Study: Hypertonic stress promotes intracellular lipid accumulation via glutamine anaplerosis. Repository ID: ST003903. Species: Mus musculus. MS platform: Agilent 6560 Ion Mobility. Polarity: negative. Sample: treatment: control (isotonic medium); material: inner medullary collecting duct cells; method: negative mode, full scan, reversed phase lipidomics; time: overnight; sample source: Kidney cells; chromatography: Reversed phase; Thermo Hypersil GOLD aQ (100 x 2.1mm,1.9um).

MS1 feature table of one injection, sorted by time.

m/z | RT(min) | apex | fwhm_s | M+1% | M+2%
252.991 | 9.05 | 9.5e3 | 65 | - | -
220.985 | 9.05 | 9.3e3 | 57 | - | -
293.001 | 9.05 | 9.2e3 | 22 | - | -
232.985 | 9.05 | 8.5e3 | 59 | - | -
369.034 | 9.05 | 8.4e3 | 9 | - | -
465.431 | 9.07 | 2.1e4 | 13 | 37 | -
337.009 | 9.07 | 1.0e4 | 11 | - | -
507.022 | 9.07 | 1.0e4 | 255 | - | -
245.002 | 9.07 | 9.5e3 | 26 | - | -
242.992 | 9.08 | 1.3e4 | 24 | - | -
321.008 | 9.08 | 1.2e4 | 119 | - | -
407.010 | 9.08 | 1.1e4 | 164 | - | -
315.007 | 9.08 | 1.1e4 | 31 | - | -
425.014 | 9.08 | 9.9e3 | 197 | - | -
231.004 | 9.08 | 9.7e3 | 58 | - | -
229.008 | 9.08 | 8.1e3 | 81 | - | -
509.456 | 9.08 | 7.7e3 | 10 | - | -
235.000 | 9.10 | 8.9e3 | 246 | - | -
419.014 | 9.12 | 1.1e4 | 248 | - | -
453.019 | 9.12 | 1.1e4 | 11 | - | -
297.001 | 9.12 | 1.1e4 | 15 | - | -
409.016 | 9.12 | 9.0e3 | 6 | - | -
767.040 | 9.12 | 7.9e3 | 10 | - | -
276.997 | 9.13 | 1.2e4 | 29 | - | -
345.009 | 9.13 | 1.1e4 | 94 | - | -
305.021 | 9.13 | 9.2e3 | 6 | - | -
222.999 | 9.17 | 9.7e3 | 111 | - | -
304.997 | 9.17 | 9.5e3 | 6 | - | -
419.011 | 9.22 | 9.6e3 | 8 | - | -
251.011 | 9.23 | 7.9e3 | 10 | - | -
369.301 | 9.25 | 1.3e4 | 9 | - | -
677.434 | 9.25 | 1.3e4 | 10 | 40 | -
305.009 | 9.25 | 1.0e4 | 6 | - | -
335.296 | 9.27 | 2.3e4 | 8 | 26 | -
327.003 | 9.27 | 1.0e4 | 61 | - | -
536.372 | 9.28 | 1.7e4 | 8 | 29 | -
303.006 | 9.30 | 9.6e3 | 24 | - | -
264.991 | 9.32 | 1.2e4 | 71 | - | -
244.997 | 9.32 | 1.0e4 | 63 | - | -
813.597 | 9.32 | 1.0e4 | 8 | - | -
